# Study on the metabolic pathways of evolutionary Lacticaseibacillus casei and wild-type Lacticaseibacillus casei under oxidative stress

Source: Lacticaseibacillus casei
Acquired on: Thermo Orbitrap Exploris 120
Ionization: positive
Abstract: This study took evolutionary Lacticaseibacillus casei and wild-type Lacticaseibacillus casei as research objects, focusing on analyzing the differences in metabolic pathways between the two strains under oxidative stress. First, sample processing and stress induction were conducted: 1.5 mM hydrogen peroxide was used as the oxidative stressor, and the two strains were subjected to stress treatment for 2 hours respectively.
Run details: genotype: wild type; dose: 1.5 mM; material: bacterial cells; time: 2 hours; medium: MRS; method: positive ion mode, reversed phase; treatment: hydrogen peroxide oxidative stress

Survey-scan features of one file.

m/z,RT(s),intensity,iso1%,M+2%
162.149,158,4.8e6,10,-
113.964,158,2.0e6,-,-
261.090,159,2.4e6,12,-
362.192,160,3.6e6,17,-
346.197,161,2.1e6,17,-
290.171,161,7.3e6,14,2
286.176,161,1.9e6,14,-
217.105,161,5.3e6,-,-
509.234,161,2.6e6,49,-
220.118,161,5.1e6,10,-
276.156,163,2.3e6,14,-
281.107,163,1.8e6,13,-
293.663,163,2.0e6,26,-
304.151,163,3.2e6,14,-
317.182,163,2.2e6,-,-
351.182,164,2.1e6,-,-
242.186,165,1.2e7,13,-
272.161,165,4.5e6,10,-
252.643,165,2.4e6,25,-
355.161,165,2.2e6,18,10
528.278,165,1.9e6,25,-
548.752,165,1.9e6,89,-
338.169,165,8.5e6,34,-
201.123,165,5.6e6,9,-
318.166,165,2.8e6,17,-
549.003,165,2.5e6,-,-
235.108,165,2.0e6,16,-
203.139,165,3.7e6,9,-
271.669,165,2.0e6,-,-
281.150,166,2.9e6,18,-
445.566,166,2.6e6,73,-
187.132,166,6.3e6,18,-
634.780,166,4.3e6,61,-
513.728,166,4.0e6,50,-
880.364,167,5.9e6,89,-
394.699,167,3.5e6,46,-
100.076,167,1.3e7,-,-
132.102,167,6.9e6,-,-
143.118,167,6.4e6,8,-
171.113,167,2.9e6,11,-
310.140,167,3.1e6,14,-
288.192,167,2.5e6,16,-
260.161,168,6.0e6,11,-
251.150,168,3.7e6,15,-
236.648,168,2.3e6,24,-
233.150,168,5.0e6,12,-
697.314,168,2.9e6,-,-
274.176,168,2.2e6,-,-
219.129,168,7.2e6,19,-
471.257,168,2.8e6,17,-
534.260,168,1.0e7,54,-
751.375,168,6.0e6,40,9
424.147,168,5.9e6,40,-
517.773,168,3.5e6,56,-
441.725,168,3.4e6,50,-
304.187,168,2.9e6,-,-
237.123,168,2.6e6,-,-
467.904,168,1.9e6,81,-
415.212,169,2.2e6,43,-
399.217,169,2.2e6,44,-
372.206,169,6.9e6,35,-
416.214,169,3.4e6,23,-
262.152,169,1.0e7,42,-
392.725,169,6.0e6,36,-
256.149,169,4.8e6,48,-
326.638,169,3.4e6,27,-
505.236,169,3.1e6,55,-
618.784,169,1.9e6,66,-
888.361,169,1.8e6,84,-
779.417,170,2.7e6,36,-
634.287,170,2.6e6,-,-
469.222,170,2.1e6,47,-
512.247,170,1.0e7,50,-
223.108,170,9.8e6,12,-
440.214,170,8.8e6,54,-
576.786,170,5.9e6,66,-
219.134,170,2.2e6,-,-
574.272,170,1.9e6,81,-
348.669,170,1.2e7,43,-
696.332,170,7.7e6,27,-
347.193,170,7.0e6,16,-
189.087,170,5.1e6,9,-
281.150,170,5.8e6,18,-
347.680,170,3.4e6,51,-
488.177,171,3.4e6,52,-
437.203,171,3.3e6,21,-
524.763,171,3.1e6,-,-
439.728,171,2.7e6,-,-
400.717,171,2.4e6,-,-
592.271,171,2.3e6,51,-
604.295,171,1.9e6,-,-
246.145,171,8.1e6,12,-
490.725,171,7.3e6,40,-
620.278,171,4.8e6,28,-
701.359,171,3.8e6,35,-
266.130,171,3.6e6,23,-
180.136,171,2.6e6,-,-
699.331,171,2.5e6,36,-
292.176,171,2.0e6,-,-
419.214,171,8.1e6,45,-
